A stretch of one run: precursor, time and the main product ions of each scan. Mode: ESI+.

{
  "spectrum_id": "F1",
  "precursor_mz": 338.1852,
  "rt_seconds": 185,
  "mass": [168.044, 187.126, 228.158, 246.169, 256.154, 274.166, 275.171, 302.161, 320.174, 338.185],
  "h": [100, 12, 11, 19, 45, 77, 14, 12, 13, 29]
}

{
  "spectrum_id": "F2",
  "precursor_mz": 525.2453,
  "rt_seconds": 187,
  "mass": [143.060, 171.096, 175.090, 199.092, 200.095, 217.104, 245.101, 246.103, 263.114, 443.213],
  "h": [7, 15, 9, 100, 16, 25, 80, 17, 23, 7]
}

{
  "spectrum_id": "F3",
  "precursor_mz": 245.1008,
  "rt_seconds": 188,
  "mass": [128.036, 129.044, 141.046, 142.053, 143.061, 156.070, 170.052, 171.096, 184.068, 199.092],
  "h": [26, 34, 37, 33, 73, 100, 24, 47, 22, 89]
}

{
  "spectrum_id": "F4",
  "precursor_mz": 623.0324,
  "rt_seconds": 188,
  "mass": [331.943, 393.962, 415.965, 455.980, 475.988, 477.985, 540.003, 541.005, 558.016, 623.031],
  "h": [11, 20, 10, 13, 18, 31, 90, 10, 29, 100]
}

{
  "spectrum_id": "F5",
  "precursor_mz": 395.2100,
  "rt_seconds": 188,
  "mass": [185.111, 203.123, 230.138, 231.125, 248.149, 268.154, 286.166, 314.163, 332.173, 333.178],
  "h": [18, 16, 43, 17, 58, 37, 100, 53, 70, 23]
}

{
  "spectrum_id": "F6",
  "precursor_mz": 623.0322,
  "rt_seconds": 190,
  "mass": [331.941, 393.963, 413.969, 415.964, 455.982, 475.989, 477.985, 540.004, 558.016, 623.031],
  "h": [12, 17, 12, 13, 16, 22, 32, 91, 30, 100]
}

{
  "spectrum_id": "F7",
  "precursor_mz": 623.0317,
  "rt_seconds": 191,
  "mass": [393.962, 413.971, 415.966, 455.983, 475.988, 477.984, 540.004, 541.006, 558.015, 623.032],
  "h": [18, 12, 10, 16, 18, 38, 84, 9, 26, 100]
}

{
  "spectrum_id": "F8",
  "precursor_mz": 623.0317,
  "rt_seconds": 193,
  "mass": [331.943, 393.962, 413.969, 415.966, 455.981, 475.989, 477.985, 540.004, 558.016, 623.032],
  "h": [11, 22, 13, 14, 18, 20, 37, 95, 30, 100]
}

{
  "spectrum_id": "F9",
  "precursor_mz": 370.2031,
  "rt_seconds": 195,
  "mass": [95.031, 147.093, 197.113, 214.142, 226.141, 286.167, 304.179, 308.198, 309.203, 350.184],
  "h": [13, 19, 23, 26, 12, 28, 22, 100, 19, 13]
}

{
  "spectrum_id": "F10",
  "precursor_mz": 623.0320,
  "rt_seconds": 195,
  "mass": [393.963, 413.970, 415.965, 455.981, 475.989, 477.985, 540.004, 541.004, 558.014, 623.032],
  "h": [18, 10, 10, 11, 18, 30, 86, 9, 28, 100]
}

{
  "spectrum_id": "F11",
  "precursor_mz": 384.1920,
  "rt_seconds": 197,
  "mass": [226.140, 227.150, 321.159, 322.215, 323.221, 324.196, 340.191, 340.225, 342.207, 368.188],
  "h": [32, 8, 8, 100, 25, 20, 8, 8, 10, 26]
}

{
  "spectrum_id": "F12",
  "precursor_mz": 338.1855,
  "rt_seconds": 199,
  "mass": [123.090, 152.048, 187.129, 246.168, 256.154, 257.158, 274.167, 275.171, 302.164, 320.174],
  "h": [8, 11, 6, 9, 29, 5, 100, 17, 5, 10]
}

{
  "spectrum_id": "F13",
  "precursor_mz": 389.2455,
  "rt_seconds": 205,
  "mass": [114.075, 197.116, 201.110, 214.139, 268.191, 282.136, 300.148, 310.215, 327.243, 328.249],
  "h": [47, 15, 12, 23, 50, 45, 30, 56, 100, 19]
}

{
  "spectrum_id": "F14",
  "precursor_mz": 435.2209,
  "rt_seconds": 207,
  "mass": [265.083, 266.088, 283.090, 293.082, 311.087, 371.205, 372.204, 399.195, 417.207, 435.221],
  "h": [100, 22, 8, 15, 8, 20, 11, 11, 24, 50]
}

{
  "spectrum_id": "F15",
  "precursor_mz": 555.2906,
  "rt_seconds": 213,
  "mass": [273.131, 289.127, 290.129, 291.142, 292.147],
  "h": [26, 41, 4, 100, 12]
}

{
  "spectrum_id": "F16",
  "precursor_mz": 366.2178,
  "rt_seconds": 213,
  "mass": [171.096, 173.110, 187.126, 217.104, 284.185, 302.199, 303.205, 322.184, 330.196, 348.203],
  "h": [11, 8, 11, 14, 26, 100, 12, 7, 10, 14]
}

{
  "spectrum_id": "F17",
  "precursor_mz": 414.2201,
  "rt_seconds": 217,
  "mass": [198.071, 244.081, 272.077, 322.205, 332.189, 350.201, 351.205, 378.198, 396.207, 414.219],
  "h": [30, 100, 17, 19, 56, 81, 22, 27, 20, 36]
}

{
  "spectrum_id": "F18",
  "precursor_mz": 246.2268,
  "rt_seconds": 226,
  "mass": [70.033, 88.045, 102.063, 106.058, 119.057, 124.062, 157.075, 173.108, 228.214, 246.227],
  "h": [6, 16, 5, 22, 5, 5, 6, 7, 26, 100]
}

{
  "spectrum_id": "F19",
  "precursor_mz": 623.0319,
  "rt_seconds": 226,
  "mass": [393.963, 413.971, 415.967, 455.982, 475.990, 477.985, 540.004, 541.006, 558.015, 623.032],
  "h": [13, 11, 10, 13, 18, 31, 80, 8, 28, 100]
}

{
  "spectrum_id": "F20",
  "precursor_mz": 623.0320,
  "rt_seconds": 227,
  "mass": [331.943, 393.962, 413.971, 415.965, 455.985, 475.988, 477.984, 540.003, 558.013, 623.031],
  "h": [10, 19, 11, 11, 15, 18, 30, 85, 30, 100]
}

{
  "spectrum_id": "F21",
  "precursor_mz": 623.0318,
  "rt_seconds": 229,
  "mass": [393.961, 413.968, 415.966, 455.983, 475.990, 477.985, 540.003, 541.005, 558.013, 623.031],
  "h": [20, 10, 9, 18, 17, 33, 92, 7, 27, 100]
}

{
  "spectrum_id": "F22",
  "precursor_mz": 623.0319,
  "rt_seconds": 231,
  "mass": [331.942, 393.964, 413.972, 415.965, 455.980, 475.990, 477.984, 540.003, 558.014, 623.031],
  "h": [9, 16, 12, 10, 16, 16, 30, 85, 26, 100]
}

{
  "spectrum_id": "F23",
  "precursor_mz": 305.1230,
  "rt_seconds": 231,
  "mass": [131.060, 159.094, 185.113, 187.128, 213.109, 214.113, 246.169, 256.153, 274.165, 275.169],
  "h": [8, 10, 9, 26, 18, 7, 12, 27, 100, 16]
}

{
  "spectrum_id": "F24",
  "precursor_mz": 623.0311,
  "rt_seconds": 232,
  "mass": [331.942, 393.962, 413.970, 415.964, 455.983, 475.989, 477.984, 540.003, 558.014, 623.032],
  "h": [10, 18, 14, 13, 19, 21, 36, 87, 29, 100]
}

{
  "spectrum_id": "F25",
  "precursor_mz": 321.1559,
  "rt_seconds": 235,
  "mass": [130.976, 184.964, 185.113, 187.128, 242.136, 243.143, 274.167, 288.147, 289.128, 321.157],
  "h": [5, 6, 5, 10, 37, 11, 5, 15, 100, 37]
}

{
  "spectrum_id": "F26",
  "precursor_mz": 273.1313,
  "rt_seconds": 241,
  "mass": [95.055, 131.062, 137.035, 145.041, 145.078, 187.127, 215.123, 216.127, 271.083, 273.131],
  "h": [21, 8, 21, 12, 14, 9, 12, 10, 9, 100]
}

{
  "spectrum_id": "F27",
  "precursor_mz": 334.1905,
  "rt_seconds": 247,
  "mass": [145.076, 185.111, 187.127, 213.109, 228.158, 256.154, 257.157, 273.130, 288.180, 302.158],
  "h": [5, 8, 8, 12, 16, 100, 16, 14, 6, 10]
}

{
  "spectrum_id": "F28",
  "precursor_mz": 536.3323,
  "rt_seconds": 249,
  "mass": [86.066, 104.079, 124.973, 184.053, 185.056, 500.308, 518.321, 519.324],
  "h": [3, 18, 5, 100, 6, 3, 16, 5]
}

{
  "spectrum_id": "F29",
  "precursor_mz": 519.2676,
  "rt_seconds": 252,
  "mass": [86.063, 184.051, 269.113, 271.116, 272.121, 273.130, 274.136, 289.138, 296.237, 455.211],
  "h": [5, 16, 6, 100, 12, 31, 5, 6, 7, 8]
}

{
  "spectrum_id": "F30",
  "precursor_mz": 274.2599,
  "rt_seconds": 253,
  "mass": [70.032, 86.066, 88.045, 102.062, 106.058, 212.220, 230.232, 256.248, 257.251, 274.259],
  "h": [3, 1, 11, 6, 11, 1, 4, 18, 2, 100]
}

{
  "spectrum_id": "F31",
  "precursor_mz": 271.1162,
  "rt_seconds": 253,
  "mass": [70.033, 106.056, 121.039, 256.250, 271.115],
  "h": [29, 73, 26, 100, 38]
}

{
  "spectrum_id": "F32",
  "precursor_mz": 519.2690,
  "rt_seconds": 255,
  "mass": [271.116, 272.120, 273.131, 289.128, 290.129],
  "h": [100, 16, 4, 19, 3]
}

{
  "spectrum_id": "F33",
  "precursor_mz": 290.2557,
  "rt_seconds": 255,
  "mass": [88.046, 118.060, 175.126, 185.109, 203.123, 242.231, 243.236, 249.133, 272.245, 290.255],
  "h": [23, 11, 4, 4, 7, 100, 16, 5, 4, 41]
}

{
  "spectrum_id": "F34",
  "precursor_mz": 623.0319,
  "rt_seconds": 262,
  "mass": [393.963, 413.971, 415.966, 455.982, 475.990, 477.985, 540.004, 541.007, 558.013, 623.032],
  "h": [19, 12, 12, 17, 22, 34, 85, 10, 27, 100]
}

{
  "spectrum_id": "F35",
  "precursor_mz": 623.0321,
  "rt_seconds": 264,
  "mass": [393.962, 413.969, 415.966, 455.982, 475.990, 477.985, 540.003, 541.005, 558.017, 623.032],
  "h": [23, 12, 11, 17, 18, 31, 93, 8, 31, 100]
}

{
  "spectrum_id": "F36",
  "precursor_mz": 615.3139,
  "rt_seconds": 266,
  "mass": [133.076, 309.161, 317.121, 319.141, 319.207, 320.143, 386.194, 482.290],
  "h": [6, 6, 5, 100, 5, 20, 5, 5]
}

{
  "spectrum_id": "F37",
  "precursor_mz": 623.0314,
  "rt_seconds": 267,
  "mass": [331.943, 393.962, 413.972, 415.964, 455.983, 475.987, 477.985, 540.004, 558.016, 623.032],
  "h": [9, 18, 12, 10, 16, 16, 30, 80, 27, 100]
}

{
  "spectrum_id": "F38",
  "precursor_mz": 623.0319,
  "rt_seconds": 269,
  "mass": [331.943, 393.961, 413.969, 415.965, 455.981, 475.990, 477.985, 540.004, 558.014, 623.031],
  "h": [9, 20, 12, 13, 15, 23, 28, 88, 26, 100]
}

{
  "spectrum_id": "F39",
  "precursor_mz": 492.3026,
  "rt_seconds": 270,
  "mass": [86.066, 104.078, 124.973, 184.053, 185.055, 474.291, 492.303],
  "h": [5, 25, 6, 100, 6, 4, 11]
}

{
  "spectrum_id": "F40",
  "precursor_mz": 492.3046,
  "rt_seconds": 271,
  "mass": [86.066, 104.079, 124.974, 184.052, 185.055, 309.230, 474.292, 492.304],
  "h": [7, 24, 10, 100, 8, 3, 5, 12]
}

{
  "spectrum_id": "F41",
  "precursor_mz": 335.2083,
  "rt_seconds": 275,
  "mass": [81.039, 86.070, 105.044, 130.978, 195.079, 229.061, 276.216, 294.228, 315.207, 335.209],
  "h": [4, 4, 3, 4, 4, 4, 3, 5, 4, 100]
}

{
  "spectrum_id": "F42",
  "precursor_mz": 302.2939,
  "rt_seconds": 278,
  "mass": [70.035, 88.045, 106.059, 156.069, 254.181, 284.282, 302.292],
  "h": [3, 7, 10, 3, 3, 18, 100]
}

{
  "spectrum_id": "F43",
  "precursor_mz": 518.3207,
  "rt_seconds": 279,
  "mass": [86.066, 95.056, 104.078, 146.956, 184.053, 185.054, 337.263, 338.265, 350.258, 518.322],
  "h": [7, 10, 24, 6, 88, 7, 100, 14, 6, 14]
}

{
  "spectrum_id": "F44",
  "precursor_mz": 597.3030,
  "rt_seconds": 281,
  "mass": [95.055, 98.955, 109.074, 154.987, 172.998, 245.211, 263.222, 335.064, 337.263, 338.266],
  "h": [4, 10, 5, 19, 5, 4, 9, 4, 100, 25]
}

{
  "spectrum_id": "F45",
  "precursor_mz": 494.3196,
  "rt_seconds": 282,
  "mass": [86.066, 104.079, 124.973, 184.053, 185.056, 311.245, 476.306, 494.319],
  "h": [5, 19, 5, 100, 6, 5, 5, 16]
}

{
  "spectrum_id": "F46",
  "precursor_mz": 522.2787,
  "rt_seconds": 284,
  "mass": [88.009, 98.955, 106.022, 154.987, 172.999, 245.210, 263.222, 337.263, 338.266, 350.258],
  "h": [5, 7, 4, 13, 14, 4, 9, 100, 24, 11]
}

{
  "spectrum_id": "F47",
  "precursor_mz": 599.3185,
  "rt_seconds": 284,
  "mass": [95.056, 98.955, 154.986, 163.128, 173.000, 184.053, 263.222, 337.263, 338.268, 339.268],
  "h": [7, 6, 12, 5, 6, 10, 6, 100, 20, 5]
}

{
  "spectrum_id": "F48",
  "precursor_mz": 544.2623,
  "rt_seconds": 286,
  "mass": [120.940, 173.001, 194.983, 207.979, 337.262, 361.264, 439.214, 457.227, 458.231, 544.260],
  "h": [22, 11, 13, 30, 49, 24, 26, 100, 26, 32]
}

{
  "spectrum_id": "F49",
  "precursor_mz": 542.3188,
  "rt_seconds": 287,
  "mass": [86.066, 146.958, 184.054, 240.082, 337.263, 338.266, 359.246, 483.243, 484.248, 542.318],
  "h": [7, 100, 11, 4, 59, 14, 6, 54, 15, 20]
}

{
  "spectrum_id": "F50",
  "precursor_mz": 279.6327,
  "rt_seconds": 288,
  "mass": [86.066, 104.079, 112.963, 124.974, 162.925, 180.937, 181.005, 184.052, 240.083, 241.089],
  "h": [19, 19, 20, 63, 18, 19, 23, 100, 61, 12]
}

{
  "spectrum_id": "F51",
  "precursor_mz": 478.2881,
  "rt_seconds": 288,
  "mass": [93.040, 95.054, 121.075, 123.090, 124.972, 184.052, 187.128, 306.267, 337.262, 338.267],
  "h": [5, 6, 5, 6, 5, 21, 5, 9, 100, 32]
}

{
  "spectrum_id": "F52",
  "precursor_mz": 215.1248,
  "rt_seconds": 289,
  "mass": [91.025, 115.027, 131.024, 131.060, 143.061, 145.040, 145.077, 157.077, 158.085, 187.127],
  "h": [32, 29, 30, 100, 30, 72, 53, 38, 29, 40]
}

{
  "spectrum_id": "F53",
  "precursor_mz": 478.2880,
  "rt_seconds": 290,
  "mass": [81.039, 95.056, 109.073, 121.075, 154.987, 263.223, 306.265, 307.269, 337.262, 338.266],
  "h": [6, 5, 4, 4, 5, 4, 19, 5, 100, 30]
}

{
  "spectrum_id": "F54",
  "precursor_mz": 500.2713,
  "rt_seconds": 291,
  "mass": [194.984, 337.265, 338.263, 361.264, 409.413, 439.216, 457.228, 458.233, 459.227, 500.270],
  "h": [17, 36, 9, 11, 15, 17, 100, 35, 12, 10]
}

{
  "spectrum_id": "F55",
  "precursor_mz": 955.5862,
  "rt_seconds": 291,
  "mass": [104.078, 184.052, 483.245, 484.246, 520.336, 521.342, 539.303, 542.318, 543.322, 544.324],
  "h": [39, 16, 43, 14, 51, 15, 10, 100, 35, 9]
}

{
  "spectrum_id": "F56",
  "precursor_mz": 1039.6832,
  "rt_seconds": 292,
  "mass": [104.078, 184.053, 502.326, 520.337, 521.339, 522.344, 1039.682],
  "h": [14, 24, 6, 100, 27, 4, 11]
}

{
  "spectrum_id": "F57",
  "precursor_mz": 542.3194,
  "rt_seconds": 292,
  "mass": [86.066, 104.079, 146.958, 184.052, 337.263, 483.243, 484.247, 485.249, 502.325, 542.318],
  "h": [7, 46, 21, 25, 13, 100, 27, 4, 3, 15]
}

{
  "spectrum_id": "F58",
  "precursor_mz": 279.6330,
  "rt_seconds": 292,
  "mass": [86.066, 104.078, 112.964, 124.973, 130.975, 136.906, 162.924, 180.937, 184.052, 240.082],
  "h": [16, 38, 38, 14, 19, 12, 22, 15, 100, 14]
}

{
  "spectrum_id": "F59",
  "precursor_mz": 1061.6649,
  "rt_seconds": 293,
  "mass": [86.066, 104.079, 483.246, 484.241, 485.247, 520.266, 520.333, 542.318, 543.323, 1061.670],
  "h": [5, 41, 44, 15, 5, 5, 12, 100, 28, 5]
}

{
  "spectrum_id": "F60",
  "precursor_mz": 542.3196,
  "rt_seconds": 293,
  "mass": [86.066, 104.079, 105.082, 146.957, 184.052, 337.263, 338.269, 483.243, 484.246, 542.318],
  "h": [8, 27, 4, 20, 22, 11, 4, 100, 29, 14]
}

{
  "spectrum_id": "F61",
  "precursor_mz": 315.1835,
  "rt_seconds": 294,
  "mass": [131.059, 145.038, 149.075, 157.046, 171.057, 187.091, 188.096, 199.093, 213.111, 315.185],
  "h": [10, 7, 9, 7, 10, 100, 7, 14, 14, 9]
}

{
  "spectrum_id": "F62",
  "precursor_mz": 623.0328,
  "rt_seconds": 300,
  "mass": [331.943, 393.962, 413.969, 415.965, 455.981, 475.991, 477.985, 540.004, 558.013, 623.031],
  "h": [15, 25, 14, 14, 16, 21, 31, 99, 33, 100]
}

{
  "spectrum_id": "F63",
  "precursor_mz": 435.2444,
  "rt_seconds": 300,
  "mass": [81.039, 95.056, 98.956, 109.073, 154.987, 161.110, 173.000, 263.222, 337.263, 338.265],
  "h": [9, 10, 16, 12, 13, 7, 8, 10, 100, 27]
}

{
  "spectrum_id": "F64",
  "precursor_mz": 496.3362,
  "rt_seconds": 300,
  "mass": [86.065, 104.078, 124.973, 184.053, 337.262, 338.264, 408.414, 409.417, 479.493, 496.337],
  "h": [8, 21, 5, 100, 21, 5, 14, 7, 5, 11]
}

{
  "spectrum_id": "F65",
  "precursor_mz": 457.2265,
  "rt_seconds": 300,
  "mass": [81.039, 95.056, 109.073, 120.939, 121.074, 194.984, 337.263, 338.266, 359.248, 457.227],
  "h": [7, 11, 10, 23, 6, 10, 100, 19, 5, 13]
}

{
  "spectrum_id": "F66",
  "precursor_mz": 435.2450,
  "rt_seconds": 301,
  "mass": [81.039, 95.056, 98.955, 109.072, 147.093, 154.987, 173.000, 263.220, 337.263, 338.268],
  "h": [17, 18, 27, 10, 10, 16, 9, 20, 100, 29]
}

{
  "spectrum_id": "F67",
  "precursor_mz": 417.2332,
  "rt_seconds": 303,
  "mass": [81.039, 95.056, 98.955, 109.073, 123.091, 133.076, 149.109, 154.987, 245.210, 263.222],
  "h": [16, 26, 36, 18, 8, 10, 8, 100, 12, 23]
}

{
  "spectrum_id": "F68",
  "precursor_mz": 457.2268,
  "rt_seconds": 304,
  "mass": [95.057, 120.940, 176.971, 194.983, 337.263, 338.268, 359.246, 377.257, 439.215, 457.226],
  "h": [5, 12, 6, 32, 53, 15, 5, 13, 15, 100]
}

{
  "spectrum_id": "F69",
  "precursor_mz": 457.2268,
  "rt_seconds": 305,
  "mass": [95.055, 120.940, 176.971, 194.983, 337.262, 338.267, 377.258, 378.261, 439.213, 457.227],
  "h": [7, 13, 5, 38, 66, 11, 11, 5, 12, 100]
}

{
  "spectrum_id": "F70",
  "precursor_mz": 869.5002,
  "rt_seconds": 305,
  "mass": [98.954, 154.987, 172.998, 245.210, 263.222, 264.224, 337.263, 338.265, 417.232, 418.234],
  "h": [7, 47, 13, 19, 57, 11, 100, 22, 13, 6]
}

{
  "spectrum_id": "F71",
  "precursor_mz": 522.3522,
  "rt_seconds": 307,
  "mass": [86.066, 104.079, 124.974, 184.053, 185.056, 339.279, 522.353],
  "h": [6, 23, 5, 100, 7, 4, 14]
}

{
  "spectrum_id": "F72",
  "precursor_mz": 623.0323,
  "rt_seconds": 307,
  "mass": [331.942, 393.962, 413.974, 415.963, 455.981, 475.988, 477.984, 540.001, 558.015, 623.031],
  "h": [9, 15, 8, 13, 10, 17, 30, 78, 25, 100]
}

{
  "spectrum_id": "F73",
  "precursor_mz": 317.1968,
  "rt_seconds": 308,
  "mass": [157.075, 180.124, 315.187, 317.197],
  "h": [6, 5, 5, 100]
}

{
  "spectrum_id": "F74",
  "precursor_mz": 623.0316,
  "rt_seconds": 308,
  "mass": [331.943, 393.961, 413.968, 415.967, 455.982, 475.989, 477.984, 540.002, 558.015, 623.032],
  "h": [10, 16, 10, 12, 15, 16, 32, 84, 26, 100]
}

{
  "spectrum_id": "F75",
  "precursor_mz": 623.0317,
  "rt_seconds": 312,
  "mass": [393.963, 413.966, 415.963, 455.982, 475.988, 477.986, 540.003, 541.005, 558.014, 623.031],
  "h": [21, 9, 11, 18, 22, 33, 84, 9, 24, 100]
}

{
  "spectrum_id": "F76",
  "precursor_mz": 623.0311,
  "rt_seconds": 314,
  "mass": [393.962, 413.969, 415.964, 455.982, 475.987, 477.985, 540.004, 541.009, 558.015, 623.032],
  "h": [18, 9, 10, 19, 16, 36, 91, 10, 29, 100]
}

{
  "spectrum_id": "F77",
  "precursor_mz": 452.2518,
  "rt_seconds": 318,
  "mass": [127.007, 186.085, 187.088, 230.078, 240.158, 258.169, 337.262, 338.139, 338.268, 412.178],
  "h": [17, 100, 14, 38, 26, 16, 51, 30, 15, 19]
}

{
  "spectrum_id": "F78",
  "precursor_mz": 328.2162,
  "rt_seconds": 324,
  "mass": [76.974, 147.093, 182.093, 184.093, 197.112, 198.111, 199.122, 214.142, 272.150, 328.216],
  "h": [7, 6, 8, 7, 49, 16, 8, 12, 7, 100]
}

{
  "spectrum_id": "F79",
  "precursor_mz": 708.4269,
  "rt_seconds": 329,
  "mass": [86.066, 254.138, 256.153, 272.150, 274.166, 275.169, 290.164, 337.262, 338.267, 339.267],
  "h": [5, 13, 11, 25, 24, 7, 4, 100, 22, 4]
}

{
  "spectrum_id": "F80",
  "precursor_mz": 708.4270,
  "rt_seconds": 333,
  "mass": [256.154, 257.158, 274.166, 275.169, 278.161, 292.177, 337.263, 338.267],
  "h": [64, 10, 100, 23, 4, 16, 29, 6]
}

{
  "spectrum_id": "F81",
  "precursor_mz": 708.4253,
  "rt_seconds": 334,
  "mass": [217.104, 256.154, 257.157, 274.166, 275.170, 278.161, 279.165, 292.177, 337.264, 338.266],
  "h": [7, 69, 11, 100, 19, 57, 8, 14, 35, 7]
}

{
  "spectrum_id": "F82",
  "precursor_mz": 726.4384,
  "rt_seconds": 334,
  "mass": [256.155, 274.166, 275.169, 292.177, 293.181, 337.263, 338.264],
  "h": [13, 100, 17, 18, 3, 17, 4]
}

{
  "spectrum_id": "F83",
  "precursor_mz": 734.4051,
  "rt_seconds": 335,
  "mass": [274.163, 318.152, 337.265, 439.219, 457.228, 458.233, 500.271, 690.410, 731.408, 734.402],
  "h": [7, 7, 11, 15, 100, 20, 12, 7, 10, 40]
}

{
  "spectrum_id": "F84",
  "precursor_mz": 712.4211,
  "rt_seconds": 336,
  "mass": [217.104, 256.153, 257.157, 260.150, 274.166, 275.168, 278.161, 279.165, 337.263, 712.421],
  "h": [12, 20, 13, 12, 18, 10, 100, 16, 27, 14]
}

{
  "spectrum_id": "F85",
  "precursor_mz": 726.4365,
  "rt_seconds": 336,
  "mass": [244.158, 256.154, 257.157, 274.165, 275.170, 292.177, 293.183, 337.263, 338.265],
  "h": [3, 28, 5, 100, 18, 17, 4, 26, 5]
}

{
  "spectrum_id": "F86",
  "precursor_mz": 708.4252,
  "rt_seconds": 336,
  "mass": [86.066, 256.154, 257.157, 258.167, 274.166, 275.168, 278.162, 292.177, 337.262, 338.267],
  "h": [5, 100, 26, 4, 77, 15, 19, 10, 32, 7]
}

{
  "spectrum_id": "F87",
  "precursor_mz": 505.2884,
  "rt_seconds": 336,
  "mass": [273.132, 274.134, 467.310, 505.289],
  "h": [34, 5, 1, 100]
}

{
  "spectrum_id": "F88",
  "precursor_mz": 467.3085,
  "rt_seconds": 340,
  "mass": [86.064, 177.145, 215.123, 467.309],
  "h": [6, 5, 6, 100]
}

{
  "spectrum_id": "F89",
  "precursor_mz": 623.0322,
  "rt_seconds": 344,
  "mass": [331.943, 393.963, 413.968, 415.968, 455.981, 475.991, 477.983, 540.004, 558.015, 623.031],
  "h": [9, 17, 10, 12, 15, 20, 33, 88, 32, 100]
}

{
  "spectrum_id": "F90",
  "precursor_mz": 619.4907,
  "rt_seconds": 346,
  "mass": [321.228, 322.232],
  "h": [100, 21]
}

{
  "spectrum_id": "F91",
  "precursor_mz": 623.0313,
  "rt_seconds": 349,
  "mass": [331.943, 393.961, 413.968, 455.981, 475.989, 477.985, 540.003, 541.006, 558.015, 623.031],
  "h": [14, 20, 14, 20, 24, 31, 90, 11, 28, 100]
}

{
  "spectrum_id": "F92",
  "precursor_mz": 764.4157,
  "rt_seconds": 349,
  "mass": [120.939, 163.986, 392.117, 410.124, 599.498, 621.484, 728.400, 746.401, 747.404, 762.508],
  "h": [16, 30, 28, 21, 19, 35, 23, 100, 55, 19]
}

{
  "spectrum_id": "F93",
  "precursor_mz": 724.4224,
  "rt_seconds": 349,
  "mass": [244.154, 254.138, 270.136, 271.134, 272.149, 273.152, 274.163, 290.160, 337.263, 338.271],
  "h": [13, 66, 52, 15, 94, 17, 13, 42, 100, 15]
}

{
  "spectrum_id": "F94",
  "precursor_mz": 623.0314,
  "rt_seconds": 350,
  "mass": [393.962, 413.969, 415.966, 455.982, 475.991, 477.985, 540.002, 541.005, 558.014, 623.032],
  "h": [23, 12, 12, 16, 19, 39, 93, 10, 31, 100]
}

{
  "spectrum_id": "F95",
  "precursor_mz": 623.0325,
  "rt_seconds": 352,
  "mass": [331.943, 393.962, 413.969, 455.980, 475.989, 477.985, 540.003, 541.007, 558.014, 623.032],
  "h": [10, 20, 16, 18, 20, 33, 92, 9, 28, 100]
}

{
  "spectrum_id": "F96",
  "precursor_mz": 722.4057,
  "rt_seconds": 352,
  "mass": [242.146, 254.133, 268.155, 270.134, 271.137, 272.150, 288.143, 337.263, 338.266, 578.515],
  "h": [5, 5, 5, 100, 25, 8, 7, 68, 14, 3]
}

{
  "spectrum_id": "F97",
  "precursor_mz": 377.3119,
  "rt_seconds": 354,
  "mass": [142.053, 149.108, 157.079, 159.095, 195.095, 249.148, 251.164, 329.185, 375.297, 377.310],
  "h": [19, 13, 100, 85, 12, 18, 23, 12, 13, 69]
}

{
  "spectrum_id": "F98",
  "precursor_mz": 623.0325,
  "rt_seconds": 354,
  "mass": [393.961, 413.971, 415.968, 455.981, 475.989, 477.982, 540.004, 541.009, 558.014, 623.032],
  "h": [21, 13, 10, 18, 19, 28, 95, 10, 35, 100]
}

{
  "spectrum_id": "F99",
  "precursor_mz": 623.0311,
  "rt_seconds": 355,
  "mass": [393.963, 413.970, 415.965, 455.980, 475.990, 477.983, 540.004, 541.007, 558.014, 623.033],
  "h": [20, 11, 12, 15, 19, 32, 82, 8, 30, 100]
}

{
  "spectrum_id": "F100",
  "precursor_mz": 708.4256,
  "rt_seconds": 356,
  "mass": [86.066, 123.090, 256.154, 257.158, 272.149, 274.165, 275.171, 337.262, 338.268, 674.610],
  "h": [10, 5, 100, 29, 5, 55, 10, 37, 9, 7]
}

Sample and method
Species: Lactarius luculentus var. laetus
MS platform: impact HD
Study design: Wild mushroom fruiting bodies collected at a regional mushroom festival were profiled by untargeted LC-MS/MS to catalogue their metabolites. Samples are many different species with no treatment groups; blanks and QC runs are included.
Run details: material: mushroom fruiting body tissue; extract: methanol; setting: wild collected, mushroom festival, rural
Study: Mount Pisgah Mushrooms 2019 Samples
